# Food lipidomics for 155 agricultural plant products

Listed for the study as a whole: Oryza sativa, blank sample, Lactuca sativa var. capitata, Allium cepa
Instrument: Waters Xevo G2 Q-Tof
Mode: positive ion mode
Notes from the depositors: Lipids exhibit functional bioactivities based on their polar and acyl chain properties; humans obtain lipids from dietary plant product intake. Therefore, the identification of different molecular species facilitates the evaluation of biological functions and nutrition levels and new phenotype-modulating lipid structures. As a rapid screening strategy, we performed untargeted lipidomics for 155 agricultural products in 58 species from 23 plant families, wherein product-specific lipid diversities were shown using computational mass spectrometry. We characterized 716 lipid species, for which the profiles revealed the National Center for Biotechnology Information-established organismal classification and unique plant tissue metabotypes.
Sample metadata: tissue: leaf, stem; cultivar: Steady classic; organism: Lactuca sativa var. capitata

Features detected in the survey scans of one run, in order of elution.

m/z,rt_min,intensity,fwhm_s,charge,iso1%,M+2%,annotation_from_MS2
149.0258,3.11,1.2e4,6,1,6,-,
167.0366,3.11,7.9e3,6,-,-,-,
279.1604,3.11,6.7e3,6,-,-,-,
567.4175,3.11,6.6e3,10,1,43,-,
414.2831,3.11,2.0e3,8,-,-,-,
209.0831,3.11,1.6e3,10,-,-,-,
814.5580,3.14,2.2e3,11,1,50,-,
424.7900,3.14,1.7e3,10,2,48,-,
592.4549,3.16,5.1e3,5,-,-,-,
371.3135,3.16,3.4e3,5,-,-,-,
796.5497,3.16,1.7e3,11,-,-,-,
848.5778,3.18,3.9e3,11,1,76,-,
796.5374,3.18,1.7e3,11,1,53,-,
856.5206,3.20,2.2e5,5,1,53,20,
422.8022,3.20,2.6e3,9,2,51,-,
812.5178,3.20,1.9e3,6,-,-,-,
784.5458,3.23,3.3e4,5,1,45,11,
826.5904,3.23,1.3e4,6,1,49,16,
779.5218,3.23,6.3e3,7,1,45,14,
430.8011,3.23,4.4e3,8,2,45,-,
409.7790,3.23,4.0e3,5,-,-,-,
339.2708,3.23,3.7e3,6,2,44,-,
847.5904,3.23,2.8e3,10,-,-,-,
312.3270,3.25,1.9e4,4,-,-,-,
926.5798,3.25,7.5e3,4,-,-,-,
852.6028,3.27,3.2e3,8,1,44,-,
384.3701,3.27,2.2e3,4,-,-,-,
832.5202,3.30,1.1e4,5,1,56,20,
395.3670,3.30,8.2e3,6,-,-,-,
738.5051,3.30,4.6e3,4,1,33,-,
790.5547,3.30,1.9e3,7,-,-,-,
592.4557,3.30,7.3e3,5,1,48,-,
810.5650,3.30,4.7e3,11,1,27,14,
700.4889,3.30,2.7e3,6,1,41,22,
425.7991,3.32,6.2e3,6,2,48,-,
840.5439,3.32,2.3e3,13,1,37,-,
675.6741,3.33,2.4e4,3,1,43,-,
321.3162,3.33,4.0e3,8,-,-,-,
338.3418,3.34,1.1e5,5,1,26,3,
334.2681,3.34,2.1e3,9,-,-,-,
859.5403,3.36,4.7e4,6,-,-,-,
861.5466,3.36,5.7e3,6,-,-,-,
755.5211,3.36,5.3e3,7,-,-,-,
952.5894,3.36,1.8e3,13,-,-,-,
818.5500,3.36,1.6e3,10,-,-,-,
594.4715,3.40,2.8e4,6,1,36,-,
398.3848,3.40,1.3e4,8,-,-,-,
597.4925,3.40,1.6e3,11,-,-,-,
419.3142,3.44,1.1e4,8,-,-,-,
551.4217,3.47,2.8e5,10,1,44,11,
568.4244,3.47,5.9e4,10,-,-,-,
569.4296,3.47,4.3e4,8,1,31,-,
953.5617,3.47,3.4e4,6,-,-,-,
533.4118,3.47,1.2e4,19,1,42,8,
549.4075,3.47,1.1e4,8,1,50,-,
567.4160,3.47,1.0e4,10,-,-,-,
345.2557,3.47,4.1e3,10,-,-,-,
614.4255,3.47,3.6e3,8,-,-,-,
429.3148,3.47,2.8e3,8,-,-,-,
413.7968,3.47,1.7e3,10,-,-,-,
834.5349,3.50,1.2e5,8,1,50,-,
724.4881,3.50,1.8e4,10,-,-,-,
765.5307,3.50,5.1e3,8,-,-,-,
596.4762,3.50,3.3e3,14,-,-,-,
786.5336,3.50,3.2e3,14,-,-,-,
726.4947,3.50,2.4e3,12,-,-,-,
614.4834,3.53,1.8e4,10,-,-,-,
775.5329,3.53,1.2e4,8,1,59,-,
995.6396,3.53,4.0e3,6,-,-,-,
959.5747,3.53,1.8e3,6,-,-,-,
760.5082,3.57,1.1e5,6,1,45,-,
571.4692,3.57,7.1e4,6,1,43,-,
743.4822,3.57,5.8e4,6,1,47,-,
860.5515,3.57,2.2e4,12,1,48,-,
752.5177,3.57,2.4e3,10,-,-,-,
778.5343,3.60,3.0e5,9,1,48,-,PC 36:6; C44H76NO8P [M+H]+
930.6103,3.60,5.1e4,7,-,-,-,
932.6178,3.60,9.0e3,7,-,-,-,
1524.0263,3.60,8.5e3,7,-,-,-,
810.5417,3.60,6.7e3,6,-,-,-,
1507.0213,3.60,5.6e3,15,-,-,-,
803.5418,3.60,1.7e3,9,-,-,-,
762.5245,3.64,1.2e5,17,1,48,-,PG 34:3; C40H73O10P [M+NH4]+
573.4852,3.64,8.6e4,17,-,-,-,
728.5153,3.64,1.6e4,11,-,-,-,
1487.0069,3.64,5.9e3,9,-,-,-,
790.5444,3.64,4.8e3,11,1,38,-,
1489.0212,3.64,3.3e3,9,-,-,-,
551.4218,3.68,1.1e5,9,1,46,10,
836.5485,3.68,9.4e4,11,1,53,-,
726.5037,3.68,7.8e4,9,-,-,-,
766.5432,3.68,2.1e4,9,1,66,22,
597.4860,3.68,1.7e4,9,1,43,-,
808.5606,3.68,1.9e3,9,-,-,-,
745.4979,3.71,7.4e4,11,1,44,12,C40H73O10P [M+H]+
958.6322,3.71,4.6e4,11,1,23,-,
852.5571,3.71,4.3e4,13,-,-,-,
755.5389,3.71,1.5e4,9,-,-,-,
701.4921,3.71,7.3e3,13,-,-,-,
741.5181,3.71,4.4e3,13,-,-,-,
616.4918,3.75,5.1e3,9,-,-,-,
700.4931,3.75,3.3e3,15,-,-,-,
792.5582,3.78,2.4e6,9,1,48,14,
613.4797,3.78,3.1e5,11,-,-,-,C39H64O5 [M+H]+
1567.0860,3.78,2.0e5,6,-,-,-,
1569.0937,3.78,1.0e5,11,1,40,-,
335.2571,3.78,2.5e4,11,-,-,-,
776.5363,3.78,1.5e4,9,-,-,-,
833.5859,3.78,1.4e4,9,-,-,-,
596.4763,3.78,7.6e3,11,-,-,-,
333.2428,3.78,4.7e3,9,-,-,-,
1465.0176,3.78,4.7e3,15,-,-,-,
780.5498,3.82,4.6e5,11,1,50,-,C44H78NO8P [M+H]+
764.5398,3.82,7.4e4,9,1,46,-,
575.5014,3.82,6.6e4,9,1,39,-,
747.5141,3.82,4.7e4,7,1,45,-,
702.5044,3.82,2.4e4,13,1,41,-,
1465.0276,3.82,1.1e4,11,1,97,-,
1527.0602,3.82,1.0e4,11,1,85,47,
742.5364,3.82,9.7e3,15,1,56,-,
1477.0292,3.82,8.5e3,6,1,82,-,
1503.0470,3.82,6.5e3,15,-,-,-,
1476.0051,3.82,2.7e3,9,-,-,-,
337.2770,3.82,2.1e3,11,-,-,-,
1511.0332,3.82,1.7e3,9,1,113,-,
932.6272,3.85,5.8e5,9,1,53,-,
728.5190,3.85,6.2e4,9,1,42,-,
1491.0384,3.85,2.7e4,9,1,77,41,
730.5328,3.85,2.1e4,9,1,38,-,
549.4857,3.85,1.7e4,7,-,-,-,
599.5012,3.85,1.2e4,13,1,40,-,
711.4929,3.85,1.1e4,9,1,46,-,
721.4986,3.85,7.2e3,7,-,-,-,
1501.0397,3.85,2.4e3,19,1,70,-,
1451.0165,3.85,1.8e3,13,-,-,-,
958.6448,3.89,1.4e5,7,-,-,-,
768.5580,3.89,7.3e4,11,-,-,-,
960.6498,3.89,2.5e4,7,-,-,-,
762.5482,3.89,5.3e3,11,-,-,-,
1441.0305,3.89,5.2e3,9,1,64,-,
756.5509,3.93,6.6e5,8,1,47,12,PC 34:3; C42H78NO8P [M+H]+
1467.0404,3.93,9.7e3,13,-,-,-,
1512.1035,3.93,5.3e3,6,-,-,-,
1480.0624,3.93,5.3e3,13,-,-,-,
808.5483,3.93,3.3e3,9,1,44,-,
1530.0771,3.93,2.4e3,13,-,-,-,
850.5786,3.93,2.3e3,13,-,-,-,
404.7767,3.93,1.6e3,9,-,-,-,
794.5744,3.96,6.8e5,6,1,48,15,
615.4968,3.96,8.9e4,6,-,-,-,
714.5051,3.96,7.5e4,6,1,43,-,
1538.1171,3.96,1.4e4,8,1,91,-,
723.5144,3.96,1.2e4,6,-,-,-,
617.5034,3.96,1.0e4,11,-,-,-,
777.5507,3.96,1.0e4,19,-,-,-,
1505.0728,3.96,7.5e3,8,1,82,50,
1562.1205,3.96,4.9e3,10,-,-,-,
1437.0142,3.96,1.8e3,15,-,-,-,
338.2758,3.96,1.6e3,8,-,-,-,
782.5661,4.00,1.2e6,8,1,46,13,
704.5200,4.00,7.6e4,10,1,44,-,
577.5163,4.00,5.4e4,10,1,37,-,
1469.0562,4.00,5.1e4,10,1,98,46,
766.5570,4.00,4.9e4,6,-,-,-,
749.5309,4.00,2.9e4,6,-,-,-,
744.5503,4.00,2.8e4,8,1,41,-,
687.4939,4.00,1.7e4,8,1,45,-,
1564.1311,4.00,1.5e4,6,-,-,-,
1531.0924,4.00,1.3e4,8,1,88,74,
1481.0516,4.00,1.2e4,10,-,-,-,
1443.0408,4.00,1.2e4,13,-,-,-,
1497.0768,4.00,9.9e3,19,-,-,-,
1518.0748,4.00,8.4e3,8,-,-,-,
1445.0487,4.00,5.5e3,13,1,33,-,
1455.0310,4.00,3.9e3,17,-,-,-,
751.5395,4.00,3.0e3,6,-,-,-,
1525.0901,4.00,2.9e3,6,-,-,-,
864.5851,4.00,2.9e3,6,-,-,-,
1464.0484,4.00,2.8e3,13,-,-,-,
1400.9967,4.00,2.7e3,6,-,-,-,
1454.0658,4.00,2.2e3,15,-,-,-,
1456.0141,4.00,2.1e3,15,-,-,-,
1567.1499,4.00,2.1e3,13,-,-,-,
740.5195,4.03,1.7e5,13,1,45,-,PE 36:4; C41H74NO8P [M+H]+
782.4334,4.03,3.1e3,22,1,72,-,
840.6235,4.03,2.5e3,15,-,-,-,
934.6435,4.07,3.0e5,9,1,54,-,
732.5493,4.07,3.6e4,9,-,-,-,
730.5363,4.07,2.3e4,9,1,46,-,
755.5588,4.07,7.5e3,11,-,-,-,
601.5179,4.07,5.1e3,17,1,42,-,
713.5043,4.07,4.8e3,17,-,-,-,
1484.0783,4.07,2.5e3,13,1,51,-,
322.2673,4.10,2.5e3,9,2,60,-,
770.5721,4.15,1.3e5,9,1,49,14,
1516.1227,4.15,8.3e4,7,-,-,-,
960.6581,4.15,4.9e4,13,1,56,-,
591.4954,4.15,2.4e4,7,-,-,-,
1540.1199,4.15,9.0e3,17,1,87,-,
758.4235,4.15,7.2e3,11,-,-,-,
